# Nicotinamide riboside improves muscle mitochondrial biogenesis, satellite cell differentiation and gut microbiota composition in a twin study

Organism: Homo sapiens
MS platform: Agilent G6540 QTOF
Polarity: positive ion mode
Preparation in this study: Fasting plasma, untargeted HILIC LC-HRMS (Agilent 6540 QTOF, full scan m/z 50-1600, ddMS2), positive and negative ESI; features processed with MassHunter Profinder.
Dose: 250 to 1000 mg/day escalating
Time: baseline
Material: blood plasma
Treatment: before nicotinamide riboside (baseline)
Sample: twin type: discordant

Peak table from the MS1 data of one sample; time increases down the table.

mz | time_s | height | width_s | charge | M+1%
469.434 | 272 | 5.4e2 | 2 | - | -
391.342 | 272 | 4.7e2 | 13 | - | -
283.174 | 272 | 4.5e2 | 13 | - | -
211.144 | 272 | 4.1e2 | 9 | - | -
644.399 | 273 | 1.6e3 | 2 | 1 | 45
337.141 | 273 | 1.4e3 | 4 | - | -
251.184 | 273 | 7.9e2 | 9 | - | -
453.396 | 273 | 6.2e2 | 12 | - | -
300.202 | 273 | 5.2e2 | 7 | - | -
69.070 | 273 | 4.1e2 | 4 | - | -
212.147 | 274 | 8.6e2 | 10 | - | -
336.317 | 274 | 7.2e2 | 9 | - | -
557.442 | 274 | 6.6e2 | 7 | - | -
428.382 | 274 | 6.5e2 | 19 | - | -
394.165 | 274 | 5.4e2 | 9 | - | -
186.124 | 274 | 4.5e2 | 7 | - | -
308.294 | 274 | 9.5e2 | 11 | - | -
237.169 | 274 | 5.8e2 | 20 | - | -
392.288 | 274 | 5.7e2 | 31 | - | -
229.198 | 275 | 5.5e2 | 10 | - | -
395.354 | 276 | 8.4e2 | 8 | - | -
347.313 | 276 | 4.1e2 | 19 | - | -
103.955 | 276 | 1.8e3 | 36 | - | -
158.067 | 276 | 9.7e2 | 12 | - | -
295.211 | 276 | 7.1e2 | 20 | - | -
230.162 | 276 | 5.2e2 | 6 | - | -
565.563 | 276 | 5.0e2 | 9 | - | -
223.154 | 277 | 1.1e3 | 5 | - | -
175.108 | 277 | 8.9e2 | 30 | - | -
409.369 | 277 | 6.5e2 | 15 | - | -
180.048 | 277 | 6.0e2 | 7 | - | -
174.122 | 277 | 5.9e2 | 6 | - | -
210.158 | 277 | 5.6e2 | 6 | - | -
430.163 | 277 | 3.9e2 | 7 | - | -
156.113 | 277 | 6.9e2 | 24 | - | -
109.076 | 277 | 4.8e2 | 7 | - | -
111.055 | 277 | 4.7e2 | 14 | - | -
130.050 | 277 | 4.7e2 | 3 | - | -
322.284 | 277 | 4.5e2 | 7 | - | -
137.069 | 277 | 4.5e2 | 4 | - | -
